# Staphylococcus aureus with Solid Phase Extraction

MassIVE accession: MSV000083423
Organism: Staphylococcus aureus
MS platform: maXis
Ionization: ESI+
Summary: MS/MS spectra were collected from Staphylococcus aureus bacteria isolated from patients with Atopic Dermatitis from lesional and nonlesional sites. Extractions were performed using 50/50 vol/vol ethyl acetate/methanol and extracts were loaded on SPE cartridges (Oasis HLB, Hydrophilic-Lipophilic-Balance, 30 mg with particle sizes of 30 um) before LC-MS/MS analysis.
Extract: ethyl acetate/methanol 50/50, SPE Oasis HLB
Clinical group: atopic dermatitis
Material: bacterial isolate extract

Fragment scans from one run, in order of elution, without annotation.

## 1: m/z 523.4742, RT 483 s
95.089 18
109.106 11
181.081 8
222.101 8
226.229 5
262.020 6
276.991 6
325.902 13
353.265 5
382.298 8
486.361 8
521.327 5
523.471 100

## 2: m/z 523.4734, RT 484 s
123.100 13
151.146 9
195.072 7
220.120 12
226.225 8
262.863 6
428.246 4
433.226 5
433.317 2
455.222 5
477.726 4
523.471 100

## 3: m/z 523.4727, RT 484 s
95.086 9
97.099 9
123.118 7
125.140 12
163.903 7
177.129 10
326.128 5
387.299 4
397.794 7
409.144 6
425.371 10
521.095 4
523.476 100

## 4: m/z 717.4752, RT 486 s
95.085 5
194.877 5
195.002 100
196.000 6
262.991 5
475.251 5
521.694 6
523.451 2
523.488 4
524.422 5
524.481 4
525.798 4
545.451 5
546.447 4
602.130 2
604.172 6
627.789 3
696.336 2
697.054 4
715.490 3
717.474 71

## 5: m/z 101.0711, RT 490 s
101.070 100
101.407 5

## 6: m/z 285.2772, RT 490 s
115.070 3
171.135 11
183.064 14
209.188 10
216.913 12
233.902 12
243.148 12
261.896 6
266.248 10
283.188 7
283.285 7
285.274 100

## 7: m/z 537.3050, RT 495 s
120.094 3
203.128 4
233.104 4
236.008 6
270.291 7
283.279 11
310.312 5
317.241 5
355.075 8
404.937 5
431.107 7
460.700 4
462.793 4
479.196 4
537.306 100

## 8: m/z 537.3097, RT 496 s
184.873 8
186.997 5
210.086 7
265.174 8
281.298 3
282.278 8
284.800 7
299.303 5
300.315 5
367.038 5
393.138 6
445.726 6
520.357 2
537.313 100

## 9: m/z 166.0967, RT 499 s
120.082 57
124.084 100

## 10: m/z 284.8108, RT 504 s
111.074 83
137.090 30
139.110 63
148.030 65
183.171 38
195.170 100
283.131 44
284.809 36

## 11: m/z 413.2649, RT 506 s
109.099 46
225.221 14
251.080 10
279.245 22
338.341 13
340.123 5
353.114 14
369.820 7
384.231 13
394.345 16
411.084 15
413.262 100

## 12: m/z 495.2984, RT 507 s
87.083 5
184.893 4
283.180 4
284.820 6
285.807 4
297.087 3
318.773 3
327.149 5
429.991 2
435.110 5
493.208 2
495.298 100

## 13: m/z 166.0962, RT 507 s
124.086 26
166.094 100

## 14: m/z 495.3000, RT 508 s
126.097 14
282.824 11
318.795 16
351.117 19
379.091 10
380.840 14
448.803 11
450.398 8
462.435 8
487.053 8
493.222 14
493.547 8
495.297 100

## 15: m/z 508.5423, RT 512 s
153.820 6
184.889 12
255.047 6
256.271 18
272.162 11
272.759 5
282.837 15
299.922 6
308.130 11
340.062 6
403.717 10
506.384 10
508.541 100

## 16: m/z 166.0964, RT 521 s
107.059 12
125.080 10
166.095 100

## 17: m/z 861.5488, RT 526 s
117.089 16
163.112 21
267.120 16
309.136 14
351.141 14
415.171 100
416.185 30
471.237 66
472.238 31
497.265 11
527.298 82
528.295 14
564.244 12
637.296 33
675.347 22
693.358 68
694.378 11
695.364 14
731.412 39
749.427 73
750.424 31
753.437 12

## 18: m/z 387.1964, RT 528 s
221.044 12
283.147 12
341.201 14
366.372 10
368.197 25
385.236 24
385.262 17
387.195 100

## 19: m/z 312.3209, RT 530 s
181.082 3
270.284 11
310.252 4
312.325 100

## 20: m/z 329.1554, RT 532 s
162.892 19
185.103 17
207.128 12
263.908 18
270.279 12
271.123 20
271.163 17
271.276 23
284.811 11
329.157 100

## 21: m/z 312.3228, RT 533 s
90.972 9
270.284 28
273.062 6
283.973 6
294.245 7
295.223 18
312.319 100

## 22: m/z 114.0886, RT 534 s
114.033 25
114.090 100

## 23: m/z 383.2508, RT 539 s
193.087 6
217.096 16
223.103 13
232.123 11
255.125 16
259.149 12
260.156 8
315.170 8
315.207 34
338.346 17
342.154 11
342.219 100
343.229 26
344.170 7
344.221 26
345.224 9
346.360 5
381.295 12

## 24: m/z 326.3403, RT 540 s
113.062 5
177.052 8
269.127 9
283.293 9
308.326 8
326.336 100

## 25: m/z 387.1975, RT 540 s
283.145 15
303.029 19
327.185 15
341.200 13
342.191 9
345.160 12
385.254 41
387.199 100

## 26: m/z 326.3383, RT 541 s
90.973 3
155.134 4
211.125 5
255.233 3
261.890 7
268.125 10
285.282 7
308.335 11
326.340 100

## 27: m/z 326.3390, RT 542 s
151.109 6
157.087 7
209.113 6
225.086 5
250.994 8
256.265 6
270.269 5
285.279 5
308.321 9
309.316 5
324.210 10
326.339 100

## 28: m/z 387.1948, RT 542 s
168.135 24
203.117 18
265.254 14
340.116 8
341.051 11
341.191 19
342.771 28
385.252 32
385.295 14
387.196 100

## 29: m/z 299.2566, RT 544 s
80.946 23
111.114 33
200.064 19
241.142 23
265.193 23
282.985 31
299.260 100

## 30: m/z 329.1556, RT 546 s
162.905 16
207.123 17
209.110 10
235.145 14
270.262 14
327.345 16
329.158 100
